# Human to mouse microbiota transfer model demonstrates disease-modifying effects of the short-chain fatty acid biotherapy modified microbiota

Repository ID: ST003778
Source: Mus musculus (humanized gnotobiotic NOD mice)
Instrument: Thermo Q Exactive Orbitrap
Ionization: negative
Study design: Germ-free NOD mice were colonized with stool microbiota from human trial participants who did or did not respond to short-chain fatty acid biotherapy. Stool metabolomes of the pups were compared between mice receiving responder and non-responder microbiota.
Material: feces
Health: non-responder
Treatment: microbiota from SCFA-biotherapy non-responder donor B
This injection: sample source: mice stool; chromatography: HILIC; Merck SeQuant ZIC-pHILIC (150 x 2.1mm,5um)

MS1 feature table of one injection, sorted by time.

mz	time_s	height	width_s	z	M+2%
217.0907	496	7.2e5	41	-	-
117.0555	496	4.9e5	21	-	-
278.1148	496	4.2e5	30	-	-
228.0509	496	4.0e5	7	-	-
253.2171	496	3.4e5	11	-	-
245.1029	496	3.2e5	10	-	-
134.0470	497	1.2e6	15	-	-
163.0067	497	3.9e5	12	-	-
436.1243	497	3.2e5	15	-	-
234.0433	497	3.2e5	7	-	-
290.1242	497	3.1e5	14	-	-
276.1092	498	1.4e6	21	-	-
289.5657	498	5.2e5	22	-	-
223.0719	498	5.0e5	41	-	-
152.0351	498	5.0e5	24	-	-
127.0034	498	4.7e5	13	-	-
236.0230	498	3.9e5	7	-	-
503.2486	498	3.8e5	7	-	-
220.0280	498	3.4e5	13	-	-
141.0192	499	6.8e5	20	-	-
331.0826	499	5.5e5	19	-	-
433.1609	499	4.1e5	5	-	-
296.0768	499	3.9e5	25	-	-
371.0611	499	2.8e5	7	-	-
393.1287	499	2.6e5	5	-	-
379.1747	500	8.3e5	26	-	-
271.0939	500	6.9e5	17	-	-
334.1387	500	6.8e5	21	-	-
224.0672	500	5.6e5	28	-	-
197.0563	500	5.3e5	49	-	-
386.1156	500	5.1e5	30	-	-
181.0980	500	4.8e5	28	-	-
271.1301	500	4.4e5	38	-	-
281.1389	500	4.1e5	17	-	-
209.0820	500	3.2e5	8	-	-
288.0809	501	8.8e5	23	-	-
280.1184	501	5.5e5	44	-	-
300.0720	501	5.5e5	31	-	-
379.1232	501	4.1e5	15	-	-
241.0350	501	3.9e5	17	-	-
126.0671	502	7.7e5	11	-	-
158.0456	502	5.6e5	55	-	-
350.0719	502	4.5e5	13	-	-
376.1516	502	4.3e5	14	-	-
237.0767	502	4.0e5	18	-	-
349.1404	502	2.5e5	8	-	-
226.0177	503	1.1e6	14	-	-
348.1182	503	1.1e6	27	-	-
161.0674	503	5.5e5	6	-	-
186.0404	503	4.1e5	10	-	-
580.1375	503	3.6e5	9	-	-
369.1178	503	3.5e5	12	-	-
310.1291	503	3.3e5	12	-	-
203.0832	503	3.2e5	23	-	-
276.1448	504	7.0e5	30	-	-
337.1398	504	4.6e5	5	-	-
272.0599	504	4.3e5	28	-	-
182.0280	504	4.1e5	12	-	-
283.0638	504	1.3e6	15	-	-
322.1413	504	9.4e5	42	-	-
315.1670	504	5.8e5	53	-	-
185.0817	504	4.8e5	24	-	-
327.1077	504	4.1e5	21	-	-
359.1149	504	4.0e5	14	-	-
349.0906	504	3.7e5	20	-	-
239.1032	504	3.0e5	24	-	-
395.1452	504	2.9e5	8	-	-
167.0713	504	2.5e5	5	-	-
160.0613	505	1.4e6	39	-	-
579.1342	505	1.3e6	24	-	-
567.1340	505	1.1e6	14	1	-
297.1096	505	4.3e5	15	-	-
372.2137	505	3.5e5	14	-	-
339.1557	505	2.9e5	14	-	-
184.0331	505	2.9e5	10	-	-
184.0529	505	2.5e5	10	-	-
103.0399	506	8.9e5	20	-	-
399.2717	506	6.3e5	37	-	-
358.1502	506	5.0e5	46	-	-
309.1455	506	4.5e5	40	-	-
379.1503	506	3.0e5	5	-	-
289.0643	507	1.7e6	18	-	-
371.2658	507	1.4e6	45	-	-
244.0459	507	4.0e5	14	-	-
191.0921	507	3.6e5	9	-	-
301.1404	507	3.2e5	18	-	-
153.0390	507	3.2e5	7	-	-
113.0354	507	3.0e5	19	-	-
220.0620	507	2.8e5	22	-	-
399.1008	508	1.1e6	13	-	-
167.0459	508	2.9e5	13	-	-
273.0072	508	2.9e5	13	-	-
503.2801	508	2.7e5	8	-	-
154.0619	509	1.2e6	52	-	-
136.9912	509	9.3e5	11	-	-
283.5658	509	4.7e5	11	-	-
318.1181	509	4.2e5	36	-	-
421.1299	509	3.9e5	24	-	-
367.1500	509	3.8e5	9	-	-
466.1340	509	3.0e5	6	-	-
